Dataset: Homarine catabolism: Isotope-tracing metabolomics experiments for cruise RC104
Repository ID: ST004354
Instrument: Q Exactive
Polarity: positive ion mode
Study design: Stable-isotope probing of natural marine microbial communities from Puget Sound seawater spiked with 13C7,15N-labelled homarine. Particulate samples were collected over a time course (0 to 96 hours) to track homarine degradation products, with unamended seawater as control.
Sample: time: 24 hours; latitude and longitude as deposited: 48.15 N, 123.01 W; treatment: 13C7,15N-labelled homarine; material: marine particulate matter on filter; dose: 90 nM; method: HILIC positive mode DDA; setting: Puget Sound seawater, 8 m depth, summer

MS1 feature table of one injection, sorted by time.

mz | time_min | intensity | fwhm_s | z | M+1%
114.0551 | 20.10 | 7.4e3 | 15 | - | -
156.0766 | 20.14 | 8.9e3 | 58 | - | -
88.0890 | 20.14 | 8.4e3 | 12 | - | -
83.0177 | 20.14 | 7.6e3 | 20 | - | -
226.1798 | 20.14 | 7.5e3 | 27 | - | -
396.0927 | 20.19 | 1.0e4 | 24 | - | -
87.0558 | 20.19 | 6.9e3 | 30 | - | -
112.0997 | 20.21 | 1.2e4 | 82 | - | -
96.0529 | 20.21 | 9.5e3 | 91 | - | -
178.1225 | 20.21 | 8.7e3 | 62 | - | -
183.0806 | 20.21 | 6.8e3 | 44 | - | -
208.1907 | 20.21 | 6.7e3 | 16 | - | -
439.9937 | 20.24 | 1.0e4 | 16 | - | -
95.0859 | 20.24 | 9.1e3 | 318 | - | -
260.9118 | 20.24 | 8.2e3 | 30 | - | -
117.1024 | 20.24 | 7.9e3 | 30 | - | -
142.9962 | 20.24 | 7.6e3 | 49 | - | -
663.8602 | 20.24 | 6.7e3 | 18 | - | -
157.1335 | 20.26 | 6.8e3 | 10 | - | -
161.9987 | 20.28 | 6.8e3 | 19 | - | -
142.0035 | 20.31 | 1.0e4 | 15 | - | -
198.0091 | 20.33 | 3.9e4 | 22 | - | -
96.0448 | 20.33 | 1.1e4 | 36 | - | -
158.1539 | 20.33 | 8.0e3 | 117 | - | -
202.9213 | 20.33 | 7.6e3 | 31 | - | -
245.0197 | 20.35 | 8.3e3 | 18 | - | -
172.9583 | 20.35 | 8.2e3 | 47 | - | -
311.9550 | 20.35 | 8.0e3 | 11 | - | -
414.9446 | 20.35 | 6.9e3 | 17 | - | -
226.0529 | 20.40 | 9.3e3 | 20 | - | -
232.1128 | 20.40 | 7.8e3 | 21 | - | -
88.0880 | 20.40 | 7.4e3 | 11 | - | -
144.0428 | 20.40 | 7.0e3 | 15 | - | -
362.9270 | 20.43 | 9.7e3 | 341 | - | -
240.9854 | 20.43 | 9.4e3 | 44 | - | -
220.9899 | 20.43 | 7.1e3 | 23 | - | -
230.0843 | 20.43 | 6.9e3 | 25 | - | -
375.1157 | 20.45 | 9.6e3 | 60 | - | -
151.1310 | 20.45 | 9.0e3 | 80 | - | -
88.0890 | 20.45 | 8.6e3 | 14 | - | -
274.9977 | 20.45 | 7.6e3 | 20 | - | -
330.9750 | 20.45 | 7.5e3 | 28 | - | -
165.0639 | 20.47 | 4.2e4 | 81 | - | -
244.9343 | 20.47 | 1.1e4 | 36 | - | -
418.9515 | 20.47 | 7.9e3 | 24 | - | -
289.9580 | 20.47 | 7.4e3 | 21 | - | -
286.9853 | 20.47 | 6.8e3 | 15 | - | -
390.9392 | 20.49 | 1.4e4 | 216 | - | -
177.0545 | 20.52 | 1.7e4 | 322 | - | -
162.1276 | 20.52 | 8.6e3 | 41 | - | -
147.0077 | 20.52 | 8.2e3 | 74 | - | -
163.0752 | 20.52 | 6.9e3 | 11 | - | -
100.0509 | 20.54 | 9.2e3 | 117 | - | -
168.0501 | 20.54 | 8.2e3 | 57 | - | -
73.0778 | 20.54 | 7.8e3 | 26 | - | -
87.0558 | 20.56 | 7.4e3 | 10 | - | -
309.9535 | 20.56 | 7.1e3 | 22 | - | -
324.2166 | 20.59 | 7.8e3 | 46 | - | -
255.9621 | 20.64 | 1.3e4 | 198 | - | -
109.0763 | 20.64 | 8.1e3 | 25 | - | -
122.9696 | 20.64 | 6.7e3 | 27 | - | -
91.0295 | 20.66 | 1.8e4 | 71 | - | -
327.9435 | 20.66 | 1.1e4 | 18 | - | -
392.2870 | 20.66 | 9.8e3 | 28 | - | -
183.0324 | 20.66 | 8.8e3 | 61 | - | -
406.9168 | 20.68 | 8.6e3 | 70 | - | -
179.0102 | 20.68 | 7.9e3 | 28 | - | -
374.9617 | 20.70 | 6.9e3 | 24 | - | -
165.0639 | 20.73 | 3.9e4 | 8 | - | -
119.0397 | 20.73 | 3.8e4 | 136 | - | -
125.1073 | 20.73 | 9.9e3 | 246 | - | -
122.9693 | 20.73 | 8.1e3 | 21 | - | -
229.1989 | 20.73 | 7.4e3 | 31 | - | -
186.1851 | 20.77 | 1.0e4 | 289 | - | -
83.0177 | 20.77 | 7.9e3 | 21 | - | -
178.1225 | 20.77 | 7.7e3 | 30 | - | -
144.0435 | 20.79 | 8.8e3 | 10 | - | -
498.9145 | 20.79 | 7.7e3 | 15 | - | -
498.9499 | 20.79 | 7.5e3 | 28 | - | -
123.1123 | 20.82 | 9.6e3 | 21 | - | -
259.0204 | 20.82 | 9.5e3 | 12 | - | -
112.0873 | 20.82 | 7.9e3 | 39 | - | -
502.9140 | 20.82 | 7.7e3 | 33 | - | -
165.0638 | 20.84 | 3.9e4 | 11 | - | -
75.0941 | 20.84 | 1.2e4 | 111 | - | -
165.0508 | 20.84 | 7.2e3 | 114 | - | -
179.0538 | 20.87 | 1.1e4 | 45 | - | -
88.0888 | 20.87 | 1.1e4 | 21 | - | -
158.1539 | 20.87 | 9.8e3 | 58 | - | -
83.0393 | 20.87 | 8.3e3 | 32 | - | -
161.9987 | 20.87 | 8.2e3 | 72 | - | -
199.1692 | 20.87 | 7.2e3 | 25 | - | -
161.1072 | 20.89 | 1.1e4 | 78 | - | -
154.0048 | 20.89 | 8.2e3 | 21 | - | -
243.2066 | 20.89 | 6.9e3 | 29 | - | -
361.9189 | 20.91 | 9.9e3 | 124 | - | -
197.0168 | 20.91 | 9.0e3 | 12 | - | -
181.1626 | 20.91 | 8.1e3 | 46 | - | -
539.8722 | 20.93 | 9.0e3 | 11 | - | -
289.9581 | 20.93 | 8.9e3 | 39 | - | -
392.2871 | 20.93 | 8.6e3 | 79 | - | -
439.9936 | 20.93 | 7.4e3 | 31 | - | -
106.0378 | 20.93 | 7.1e3 | 31 | - | -
172.1523 | 20.95 | 1.1e4 | 105 | - | -
123.0655 | 20.95 | 8.1e3 | 98 | - | -
198.0007 | 20.95 | 7.6e3 | 45 | - | -
101.0794 | 20.95 | 7.5e3 | 39 | - | -
245.0196 | 20.98 | 8.6e3 | 26 | - | -
121.9732 | 20.98 | 8.0e3 | 96 | - | -
186.0359 | 21.00 | 1.0e4 | 36 | - | -
286.9852 | 21.00 | 8.5e3 | 31 | - | -
192.9539 | 21.00 | 7.5e3 | 41 | - | -
232.1136 | 21.00 | 7.2e3 | 67 | - | -
165.0639 | 21.03 | 3.7e4 | 22 | - | -
219.9892 | 21.03 | 2.2e4 | 289 | - | -
213.2813 | 21.03 | 1.0e4 | 59 | - | -
118.1227 | 21.03 | 8.4e3 | 44 | - | -
188.1280 | 21.03 | 7.4e3 | 10 | - | -
198.0091 | 21.05 | 3.9e4 | 17 | - | -
210.0582 | 21.05 | 1.5e4 | 134 | - | -
397.9706 | 21.05 | 1.0e4 | 65 | - | -
123.0552 | 21.05 | 1.0e4 | 47 | - | -
147.0916 | 21.05 | 8.3e3 | 31 | - | -
111.5410 | 21.05 | 7.6e3 | 25 | - | -
132.9659 | 21.08 | 1.5e4 | 20 | - | -
165.0303 | 21.08 | 8.0e3 | 50 | - | -
73.0780 | 21.08 | 7.9e3 | 13 | - | -
213.0983 | 21.10 | 2.2e4 | 209 | - | -
273.2533 | 21.10 | 1.8e4 | 186 | - | -
199.9959 | 21.10 | 1.0e4 | 149 | - | -
141.0220 | 21.10 | 9.1e3 | 35 | - | -
144.0309 | 21.10 | 8.1e3 | 10 | - | -
195.0877 | 21.10 | 8.1e3 | 14 | - | -
242.9955 | 21.10 | 7.7e3 | 24 | - | -
290.2686 | 21.10 | 6.8e3 | 11 | - | -
117.1024 | 21.12 | 7.4e3 | 16 | - | -
112.0871 | 21.12 | 7.3e3 | 21 | - | -
230.0843 | 21.15 | 9.2e3 | 24 | - | -
253.9645 | 21.17 | 3.9e4 | 508 | - | -
142.1226 | 21.17 | 7.9e3 | 35 | - | -
170.0962 | 21.17 | 7.9e3 | 8 | - | -
375.1158 | 21.17 | 7.6e3 | 33 | - | -
157.1334 | 21.17 | 7.5e3 | 11 | - | -
183.0328 | 21.17 | 7.2e3 | 13 | - | -
229.1989 | 21.17 | 7.2e3 | 36 | - | -
132.1495 | 21.17 | 6.9e3 | 12 | - | -
279.0010 | 21.20 | 8.4e3 | 71 | - | -
438.9971 | 21.20 | 8.1e3 | 41 | - | -
117.1388 | 21.20 | 6.7e3 | 22 | - | -
142.0479 | 21.22 | 1.2e4 | 29 | - | -
74.5312 | 21.22 | 9.5e3 | 28 | - | -
140.0167 | 21.22 | 7.9e3 | 111 | - | -
226.0529 | 21.22 | 7.7e3 | 78 | - | -
172.9583 | 21.22 | 7.5e3 | 37 | - | -
73.0779 | 21.24 | 8.4e3 | 10 | - | -
503.9105 | 21.24 | 7.6e3 | 11 | - | -
524.8964 | 21.24 | 6.9e3 | 13 | - | -
260.9971 | 21.26 | 8.5e3 | 26 | - | -
257.1526 | 21.31 | 1.6e4 | 104 | - | -
125.0470 | 21.33 | 9.0e3 | 28 | - | -
95.0188 | 21.33 | 8.7e3 | 216 | - | -
327.9434 | 21.33 | 8.4e3 | 39 | - | -
244.1905 | 21.33 | 7.8e3 | 19 | - | -
180.9974 | 21.33 | 7.5e3 | 41 | - | -
259.0203 | 21.33 | 6.7e3 | 32 | - | -
83.0176 | 21.35 | 8.9e3 | 65 | - | -
109.0763 | 21.35 | 8.8e3 | 19 | - | -
226.1800 | 21.35 | 7.2e3 | 64 | - | -
167.0430 | 21.38 | 8.9e3 | 24 | - | -
73.0783 | 21.38 | 8.7e3 | 12 | - | -
243.2065 | 21.38 | 8.4e3 | 19 | - | -
199.1691 | 21.38 | 7.5e3 | 42 | - | -
497.9179 | 21.40 | 1.1e4 | 77 | - | -
180.0728 | 21.40 | 1.0e4 | 45 | - | -
117.1024 | 21.40 | 8.7e3 | 27 | - | -
331.0104 | 21.40 | 6.9e3 | 16 | - | -
358.2008 | 21.42 | 9.4e3 | 99 | - | -
260.9118 | 21.42 | 8.3e3 | 61 | - | -
105.0742 | 21.42 | 8.2e3 | 86 | - | -
98.0604 | 21.42 | 8.2e3 | 11 | - | -
240.9854 | 21.42 | 7.9e3 | 15 | - | -
142.0479 | 21.45 | 1.3e4 | 14 | - | -
329.9640 | 21.45 | 8.3e3 | 21 | - | -
436.3415 | 21.47 | 7.5e3 | 30 | - | -
141.0050 | 21.47 | 7.0e3 | 48 | - | -
165.0638 | 21.49 | 3.6e4 | 15 | - | -
168.0501 | 21.49 | 8.9e3 | 48 | - | -
128.0706 | 21.49 | 7.5e3 | 15 | - | -
178.1225 | 21.51 | 9.8e3 | 30 | - | -
439.9937 | 21.54 | 1.1e4 | 17 | - | -
142.0478 | 21.58 | 1.3e4 | 18 | - | -
520.3543 | 21.58 | 1.0e4 | 7 | - | -
330.9749 | 21.58 | 8.0e3 | 15 | - | -
181.1625 | 21.58 | 6.9e3 | 14 | - | -
222.1121 | 21.58 | 6.7e3 | 17 | - | -
172.1159 | 21.61 | 9.3e3 | 52 | - | -
172.9582 | 21.61 | 8.7e3 | 10 | - | -
221.9865 | 21.61 | 7.7e3 | 7 | - | -
230.0842 | 21.61 | 7.1e3 | 17 | - | -
150.0266 | 21.63 | 7.9e3 | 71 | - | -
